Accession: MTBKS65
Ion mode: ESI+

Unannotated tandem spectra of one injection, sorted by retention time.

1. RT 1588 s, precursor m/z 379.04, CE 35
309.92 29
310.93 100

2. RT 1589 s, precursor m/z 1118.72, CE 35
956.13 100

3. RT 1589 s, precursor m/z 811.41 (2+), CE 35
666.15 13
680.12 47
680.88 8
722.70 15
727.66 4
736.61 100
737.48 23
788.10 18
793.24 6
794.13 5
802.14 5
1065.52 6
1066.50 5
1164.54 15
1165.57 13
1166.54 4
1221.58 5
1222.60 6

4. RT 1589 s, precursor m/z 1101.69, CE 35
339.23 6
485.26 19
486.21 9
607.35 9
647.36 30
665.26 100
891.48 7
892.37 5
970.52 9
988.53 5
1043.38 15
1083.54 28

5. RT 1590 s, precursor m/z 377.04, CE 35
308.00 29
308.96 100

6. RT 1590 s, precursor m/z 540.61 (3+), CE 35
235.44 25
330.09 44
337.06 8
359.94 42
385.06 38
428.14 25
460.63 16
472.08 12
480.18 33
496.50 36
510.60 41
523.32 85
526.07 7
576.55 14
625.32 18
679.99 53
736.40 100
808.54 11

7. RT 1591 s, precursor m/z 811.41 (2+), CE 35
666.15 12
679.83 20
680.51 34
722.69 16
736.67 100
737.47 23
788.17 14
789.01 5
793.89 8
801.76 6
994.49 5
1065.45 7
1066.50 5
1164.55 16
1165.54 13
1166.63 5
1221.63 5
1222.61 5

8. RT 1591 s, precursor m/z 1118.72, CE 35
328.41 55
629.26 83
672.19 100
1090.57 85

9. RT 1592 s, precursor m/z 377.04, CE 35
308.01 35
309.00 100

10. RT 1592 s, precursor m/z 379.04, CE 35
310.13 42
311.03 100

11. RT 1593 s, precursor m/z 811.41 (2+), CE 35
666.21 14
666.91 4
680.21 74
681.43 4
722.74 22
736.31 48
737.03 100
737.95 4
788.23 24
788.97 7
793.26 10
794.15 7
802.00 6
1065.60 8
1066.54 6
1164.62 18
1165.62 17
1166.56 5
1221.52 7
1222.61 11

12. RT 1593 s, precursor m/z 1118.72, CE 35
614.47 10
750.46 32
900.60 100
987.11 17
988.39 16
1012.85 40

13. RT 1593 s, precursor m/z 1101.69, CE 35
485.24 17
486.26 7
504.35 6
598.36 4
607.39 10
647.31 32
665.27 100
891.33 8
892.35 6
970.45 6
988.50 5
1043.40 16
1083.55 35

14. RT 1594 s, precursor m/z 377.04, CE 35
307.98 32
308.99 100

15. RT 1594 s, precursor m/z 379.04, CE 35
309.98 31
310.98 100

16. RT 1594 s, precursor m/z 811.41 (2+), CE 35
665.77 9
666.42 8
680.11 53
680.97 11
722.69 12
736.64 100
737.40 18
787.84 7
788.52 13
793.17 7
794.10 5
801.75 6
1065.46 6
1066.48 5
1164.50 14
1165.54 14
1166.52 5
1221.58 6
1222.57 6

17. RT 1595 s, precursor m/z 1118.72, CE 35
668.32 36
816.41 34
1074.94 100
1104.12 19

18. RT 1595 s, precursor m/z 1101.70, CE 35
339.22 5
485.34 21
486.29 9
504.30 4
607.28 9
647.26 28
664.75 8
665.36 100
891.41 7
892.51 5
970.53 7
1043.37 19
1083.65 29

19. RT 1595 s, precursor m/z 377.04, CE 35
307.96 34
309.00 100

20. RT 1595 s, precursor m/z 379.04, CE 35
309.99 31
310.98 100

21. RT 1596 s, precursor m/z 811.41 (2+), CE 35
666.19 10
666.96 4
679.82 23
680.51 36
722.68 11
727.87 5
736.63 100
737.48 25
788.21 19
788.95 7
793.20 7
801.59 5
1065.51 6
1066.52 5
1164.51 13
1165.53 15
1221.57 5
1222.56 6

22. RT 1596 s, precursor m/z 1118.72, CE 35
487.49 36
623.22 12
666.42 55
750.09 11
990.24 100
1060.52 18
1103.47 85

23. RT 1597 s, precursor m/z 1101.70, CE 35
339.13 5
485.26 17
486.31 7
504.36 6
607.34 8
632.36 4
647.34 25
665.23 100
891.40 5
892.43 8
970.36 5
988.51 4
1043.48 17
1083.64 30

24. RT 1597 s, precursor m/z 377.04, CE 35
307.97 31
308.99 100

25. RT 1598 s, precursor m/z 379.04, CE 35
310.00 33
310.97 100

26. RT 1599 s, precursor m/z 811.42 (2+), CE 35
666.12 14
666.92 5
680.09 47
680.81 13
722.75 14
728.47 4
736.66 100
737.41 24
788.27 19
788.92 6
793.49 7
794.17 7
801.82 5
994.57 4
1065.62 7
1066.64 7
1164.50 15
1165.54 16
1166.53 6
1221.59 5
1222.53 7

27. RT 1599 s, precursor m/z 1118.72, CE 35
325.33 100
613.37 71
655.46 61
717.37 47
750.51 29
1101.28 22

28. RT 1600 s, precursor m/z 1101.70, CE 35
339.24 7
391.26 5
485.25 17
486.29 9
504.23 4
607.35 14
647.31 27
664.75 6
665.36 100
892.41 8
970.49 6
988.46 5
1043.41 18
1073.62 5
1083.63 34

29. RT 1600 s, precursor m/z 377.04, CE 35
308.00 30
308.98 100

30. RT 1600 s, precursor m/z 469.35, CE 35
187.92 8
198.14 14
209.71 8
217.85 18
239.26 19
245.28 7
253.56 7
301.37 5
315.25 16
320.27 12
324.98 100
354.44 20
357.31 10
374.16 6
377.28 5
384.95 5
406.77 7
411.48 19
422.23 26
423.42 15
425.12 10
438.27 5
449.96 17
451.35 78
452.03 8
455.03 9
462.76 77

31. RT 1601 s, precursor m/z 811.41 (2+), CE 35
666.04 10
680.05 52
680.96 9
722.36 7
723.17 9
727.96 5
736.63 100
737.48 21
787.89 8
788.64 15
793.58 10
801.84 6
994.43 4
1065.59 7
1066.55 4
1164.56 15
1165.57 13
1221.58 6

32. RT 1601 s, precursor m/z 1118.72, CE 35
722.63 93
948.99 70
1100.32 100

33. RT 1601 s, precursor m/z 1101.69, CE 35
339.32 6
485.27 22
486.25 8
504.31 5
607.22 11
647.21 36
665.36 100
891.38 8
892.24 7
970.50 6
1043.53 18
1083.54 30

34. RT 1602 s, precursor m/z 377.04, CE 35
308.13 39
309.05 100

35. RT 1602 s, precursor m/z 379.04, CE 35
309.92 31
310.93 100

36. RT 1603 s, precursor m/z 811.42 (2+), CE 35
666.27 16
680.21 48
680.97 14
722.71 10
723.46 4
727.83 5
736.31 37
737.03 100
788.22 20
793.71 10
801.79 4
1065.39 5
1066.40 6
1164.52 16
1165.53 16
1166.55 6
1221.58 6
1222.62 6
1223.71 4

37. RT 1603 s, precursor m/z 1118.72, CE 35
989.41 58
1054.27 100
1100.05 73

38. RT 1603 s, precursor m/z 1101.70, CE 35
339.20 5
485.25 23
486.23 10
607.26 7
647.26 31
665.22 100
891.43 6
892.54 5
970.41 6
1043.50 21
1083.57 29

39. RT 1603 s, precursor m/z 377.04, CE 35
307.98 31
309.03 100

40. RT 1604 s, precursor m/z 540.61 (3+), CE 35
309.83 9
327.19 5
333.25 4
367.45 4
398.18 5
453.09 8
456.48 7
462.93 13
470.21 6
483.11 11
491.64 31
496.35 14
497.35 15
499.28 20
513.54 5
522.09 13
540.37 7
582.64 29
679.99 9
726.48 21
736.54 100
737.25 9
